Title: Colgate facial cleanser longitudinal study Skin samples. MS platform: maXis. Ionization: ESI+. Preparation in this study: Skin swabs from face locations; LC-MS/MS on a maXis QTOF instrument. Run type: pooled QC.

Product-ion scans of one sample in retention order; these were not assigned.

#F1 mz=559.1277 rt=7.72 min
mz: 559.1305,498.9633,375.0875,374.0826,373.0989,372.0860,371.1801,347.1041,343.2216,340.1913,227.0381,226.0411,225.0445,221.0782,196.0706,126.0810,115.0730,111.0100
Abund: 100.0,8.2,5.9,5.8,11.0,7.6,6.9,6.2,8.3,7.6,6.7,5.2,5.0,8.1,4.6,8.2,4.8,7.4

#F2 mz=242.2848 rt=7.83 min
mz: 242.2823,161.9709
Abund: 100.0,10.7

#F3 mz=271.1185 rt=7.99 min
mz: 271.1190,253.1059,237.2196,235.2074,213.1409,211.0802,187.0025,186.9776,125.1328
Abund: 100.0,32.9,39.5,26.3,8.4,34.7,41.9,29.3,43.7

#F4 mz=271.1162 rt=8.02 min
mz: 269.1404,253.1092,252.2374,251.1235,237.1574,205.9880,107.0591,82.9466,81.0694
Abund: 68.8,18.8,46.9,18.8,70.3,64.1,73.4,100.0,100.0

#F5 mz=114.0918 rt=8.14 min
mz: 114.0911,113.0599
Abund: 100.0,12.7

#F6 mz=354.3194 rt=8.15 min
mz: 354.3219,352.1870,349.3245,332.3064,331.8933,331.3018,314.2933,295.1478,251.2802,247.1328,222.1310,197.0860,167.1359,167.1154,132.0882,99.0563,95.0162,77.0084
Abund: 53.7,6.7,7.4,20.5,7.3,100.0,7.7,6.1,6.8,6.7,6.2,7.1,7.6,8.1,6.0,7.6,6.0,8.9

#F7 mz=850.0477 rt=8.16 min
mz: 850.0444,847.3979,808.9980,807.9979,675.9944,655.9559,507.2917,461.0161,411.9587,407.2644,378.1916,347.1471,331.1667,288.9949,277.9732,256.9687,251.0854,166.0271
Abund: 56.8,10.8,13.2,100.0,22.6,14.5,12.4,9.6,9.8,11.9,10.9,11.5,13.0,18.2,11.5,9.6,9.6,14.7

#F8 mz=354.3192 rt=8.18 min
mz: 354.3215,332.3029,331.3033,313.2886,307.1470,295.2708,272.2430,253.1452,236.1362,230.1352,188.9199,181.1187,117.0766,97.0509,96.0188,90.9735,85.1005,77.0058
Abund: 100.0,21.5,98.9,8.8,6.1,7.6,6.4,7.7,6.7,8.1,7.9,6.4,10.4,5.7,7.1,5.6,7.8,9.3

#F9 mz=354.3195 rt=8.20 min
mz: 354.3201,352.2309,337.1706,333.3037,332.3032,331.3010,313.2893,307.8153,295.2679,225.0754,205.1240,197.0592,189.0200,177.0894,139.1509,117.0719,99.0646,80.9453
Abund: 88.3,20.1,12.8,14.7,65.8,100.0,19.6,10.1,20.1,17.7,10.1,13.9,9.5,13.0,15.5,11.1,23.9,8.4

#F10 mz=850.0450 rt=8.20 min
mz: 850.0516,810.0309,809.9727,809.0038,808.0015,807.9199,678.4466,676.9927,675.9713,563.9601,523.9560,451.9466,431.9447,389.0016,361.9457,291.2174,282.9277,249.9131
Abund: 26.0,7.7,9.9,16.2,100.0,6.1,7.1,8.9,10.3,11.0,10.1,12.4,5.8,8.9,9.2,5.7,9.2,6.7

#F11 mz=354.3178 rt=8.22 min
mz: 354.3188,352.1891,349.3096,332.3105,331.3028,310.3292,258.8214,197.0834,161.0134,149.0982,147.0909,139.1461,138.0605,137.0259,131.0918,112.0698,102.0777,99.0663
Abund: 76.2,8.1,10.3,32.0,100.0,10.8,12.3,8.7,7.7,8.6,28.2,8.4,15.4,10.3,20.7,11.6,9.6,16.1

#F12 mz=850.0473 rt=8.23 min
mz: 850.0522,808.9965,807.9922,675.9864,655.9672,583.9640,561.5407,543.9590,472.9524,364.2179,299.9310,285.0090,266.9330,246.9187,228.9128,215.9668,205.0494,194.0006
Abund: 67.3,24.2,100.0,35.2,25.9,11.0,11.8,12.1,10.8,12.6,13.9,10.5,10.3,11.3,10.3,12.8,9.8,12.3

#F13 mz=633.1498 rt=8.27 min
mz: 633.1483,448.1264,399.1891,373.0969,372.0951,371.1078,360.0271,339.1785,337.1064,325.1739,323.1848,302.0618,291.1127,281.0417,255.0097,177.0856,162.9513,131.0344
Abund: 100.0,4.1,4.0,5.7,4.8,7.5,4.7,4.4,4.2,4.3,4.3,4.4,3.5,4.1,3.8,3.5,3.5,4.7

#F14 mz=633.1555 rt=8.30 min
mz: 633.1552,631.4250,630.5665,482.4116,389.1108,373.0996,367.2576,357.0727,317.1225,312.0352,303.0206,300.0628,284.9990,271.0115,245.0860,225.0604,118.9644,117.0811
Abund: 100.0,30.1,30.6,27.0,23.3,35.7,22.8,30.1,19.2,20.2,31.1,27.5,26.4,59.6,26.4,21.8,24.9,33.7

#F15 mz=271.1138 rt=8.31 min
mz: 267.8968,235.1687,226.9942,216.1219,197.0772,179.1072,139.0099,129.0856,123.0824,95.0855
Abund: 45.2,48.4,18.3,100.0,40.9,54.9,46.2,44.1,89.3,40.9

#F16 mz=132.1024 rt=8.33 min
mz: 132.1056,121.9683,117.9578,103.9600
Abund: 100.0,37.4,15.6,27.7

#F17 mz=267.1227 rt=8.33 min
mz: 265.1480,251.2331,251.2012,251.1816,249.1494,233.2335,226.9564,113.0639
Abund: 60.9,40.2,100.0,69.6,32.6,63.0,52.2,32.6

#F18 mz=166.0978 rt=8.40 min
mz: 166.1050,165.1277,165.1044,165.0655
Abund: 100.0,21.8,23.7,5.0

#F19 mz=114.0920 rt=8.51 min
mz: 114.0926,113.0728
Abund: 100.0,13.2

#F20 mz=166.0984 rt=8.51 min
mz: 166.0995,124.0847
Abund: 100.0,16.6

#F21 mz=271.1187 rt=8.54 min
mz: 271.1187,254.2224,229.2148,171.0967,164.1483,147.0645,125.0976
Abund: 100.0,26.5,22.5,24.0,35.5,32.0,36.0

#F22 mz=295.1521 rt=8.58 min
mz: 295.1552,293.1639,293.1023,277.2353,277.1566,261.2254,235.1337,223.1695,217.1245,207.0956,196.1368,189.1651,177.0961,137.0594
Abund: 100.0,13.9,30.7,17.2,22.9,29.5,20.5,15.6,25.8,11.5,29.1,30.3,15.2,27.1

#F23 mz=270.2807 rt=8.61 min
mz: 270.2817,231.1399,223.9877,213.1889,193.1553,160.0897,137.0576,135.1169,123.1156,109.0684,99.0427
Abund: 100.0,27.7,25.8,13.7,5.5,17.6,20.7,44.1,25.0,21.1,28.1

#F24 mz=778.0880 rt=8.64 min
mz: 698.4592,694.9818,693.9972,581.3104,561.9569,503.1002,495.0184,441.2727,440.9926,356.0646,355.0764,349.2459,277.9529,247.9306,233.1677,228.9090,225.9388,97.0680
Abund: 15.0,21.3,100.0,15.9,17.9,13.8,13.8,11.8,11.3,15.4,18.6,12.5,15.4,12.0,15.0,12.5,11.6,12.9

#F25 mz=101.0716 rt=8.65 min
mz: 101.0730,100.0770
Abund: 100.0,12.9

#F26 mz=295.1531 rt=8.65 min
mz: 295.1563,293.2762,293.2169,293.1331,277.1472,277.0589,265.1451,259.0967,239.0930,237.1063,235.1302,133.0849,121.0962
Abund: 100.0,3.6,13.9,40.6,10.3,16.1,11.8,20.0,17.0,29.7,7.0,20.9,19.4

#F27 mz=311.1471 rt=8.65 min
mz: 311.1425,309.2075,309.1623,309.1277,301.7185,283.1803,275.0975,273.9915,251.1560,209.0982,193.1600,181.0887,155.1824
Abund: 100.0,12.4,15.5,34.2,4.2,7.9,7.5,5.5,11.7,4.6,8.8,19.0,14.3

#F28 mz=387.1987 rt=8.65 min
mz: 387.1997,385.2935,385.2650,385.2288,385.1808,385.1456,364.0872,351.2503,314.2212,311.1436,242.0341,183.0638,179.1075,137.0549,125.0194,123.0438,95.0880,80.9446
Abund: 100.0,10.7,7.3,4.4,17.8,10.7,5.5,24.1,9.9,13.1,22.5,7.9,8.1,14.7,20.4,22.3,14.7,11.3

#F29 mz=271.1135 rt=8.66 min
mz: 271.2773,271.1514,271.1176,270.2798,270.2117,270.1171
Abund: 36.5,9.6,80.1,100.0,22.0,11.4

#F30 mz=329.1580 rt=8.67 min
mz: 329.1609,327.2513,327.1709,253.1027,235.0938,217.8794,137.0053,99.0413
Abund: 100.0,9.5,8.9,14.5,15.0,15.0,4.7,14.0
